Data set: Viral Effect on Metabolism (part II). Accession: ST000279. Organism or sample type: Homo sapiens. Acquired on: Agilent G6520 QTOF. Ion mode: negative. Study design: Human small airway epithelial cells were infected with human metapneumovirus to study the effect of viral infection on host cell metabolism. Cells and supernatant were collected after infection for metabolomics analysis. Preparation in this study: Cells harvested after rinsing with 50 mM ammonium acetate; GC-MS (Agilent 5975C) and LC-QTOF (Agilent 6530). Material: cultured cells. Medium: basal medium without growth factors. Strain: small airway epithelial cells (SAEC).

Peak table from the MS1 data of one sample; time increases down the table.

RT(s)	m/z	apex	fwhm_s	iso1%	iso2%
101	272.085	1.1e3	30	-	-
101	171.103	1.1e3	9	-	-
101	213.184	1.1e3	22	-	-
104	588.340	2.2e3	8	-	-
104	409.202	2.1e3	5	-	-
104	809.451	2.1e3	6	46	-
104	622.350	2.0e3	12	-	-
104	651.391	2.0e3	17	-	-
104	929.544	1.9e3	5	-	-
104	485.285	1.8e3	18	-	-
104	620.340	1.7e3	7	-	-
104	739.415	1.7e3	7	-	-
104	765.430	1.7e3	7	-	-
104	645.352	1.7e3	8	-	-
104	644.355	1.6e3	9	-	-
104	737.438	1.6e3	4	-	-
104	440.268	1.4e3	6	-	-
104	655.382	1.4e3	7	-	-
104	740.407	1.3e3	5	-	-
104	738.438	1.3e3	4	-	-
104	573.319	1.3e3	11	-	-
105	662.372	2.4e3	14	-	-
105	775.434	2.4e3	8	53	45
105	429.264	2.3e3	17	-	-
105	574.315	2.3e3	13	-	-
105	626.384	2.2e3	9	-	-
105	799.485	2.2e3	6	-	-
105	647.364	2.1e3	10	-	-
105	699.429	2.1e3	15	-	-
105	629.364	2.1e3	9	-	-
105	634.387	2.1e3	8	-	-
105	566.317	2.0e3	21	-	-
105	495.284	2.0e3	17	-	-
105	521.300	2.0e3	13	-	-
105	627.365	2.0e3	19	-	-
105	604.342	1.9e3	9	-	-
105	606.347	1.8e3	12	-	-
105	375.203	1.8e3	8	-	-
105	540.307	1.8e3	7	-	-
105	639.358	1.8e3	5	-	-
105	496.278	1.8e3	10	-	-
105	306.154	1.7e3	11	-	-
105	549.292	1.7e3	10	-	-
105	557.318	1.7e3	11	-	-
105	798.484	1.7e3	7	-	-
105	506.294	1.7e3	6	-	-
105	584.339	1.6e3	24	-	-
105	597.365	1.6e3	6	-	-
105	801.451	1.5e3	4	-	-
105	561.312	1.5e3	4	-	-
105	800.477	1.4e3	4	-	-
105	648.360	1.3e3	8	-	-
105	401.221	1.3e3	6	-	-
105	682.393	1.3e3	6	-	-
105	646.346	1.2e3	10	-	-
105	522.296	1.1e3	7	-	-
105	687.373	1.1e3	7	-	-
105	483.282	1.1e3	8	-	-
105	683.376	1.1e3	6	-	-
106	636.364	2.4e3	17	-	-
106	618.349	2.3e3	10	-	-
106	545.294	2.3e3	9	-	-
106	539.319	2.1e3	13	-	-
106	383.125	2.1e3	11	-	-
106	458.269	1.7e3	9	-	-
106	689.375	1.7e3	11	-	-
106	691.362	1.6e3	5	-	-
106	277.054	1.5e3	35	-	-
106	532.310	1.5e3	11	-	-
106	335.155	1.4e3	7	-	-
106	178.046	1.2e3	57	-	-
106	576.313	1.2e3	10	-	-
106	571.313	1.1e3	6	-	-
107	419.248	2.3e3	7	-	-
107	392.241	2.2e3	10	-	-
107	369.104	2.2e3	18	-	-
107	505.281	2.1e3	14	-	-
107	405.228	2.1e3	9	-	-
107	180.995	2.0e3	42	-	-
107	130.995	2.0e3	22	-	-
107	195.041	1.9e3	5	-	-
107	254.023	1.9e3	17	-	-
107	556.321	1.8e3	10	-	-
107	519.298	1.7e3	10	-	-
107	469.265	1.7e3	21	-	-
107	611.345	1.6e3	20	-	-
107	542.300	1.6e3	9	-	-
107	451.298	1.6e3	4	-	-
107	575.312	1.6e3	12	-	-
107	576.301	1.5e3	8	-	-
107	527.288	1.5e3	12	-	-
107	559.305	1.5e3	14	-	-
107	546.309	1.4e3	7	-	-
107	667.370	1.4e3	15	-	-
107	319.148	1.4e3	10	-	-
107	510.291	1.3e3	9	-	-
107	347.088	1.3e3	28	-	-
107	276.104	1.3e3	33	-	-
107	309.082	1.3e3	16	-	-
107	547.296	1.3e3	7	-	-
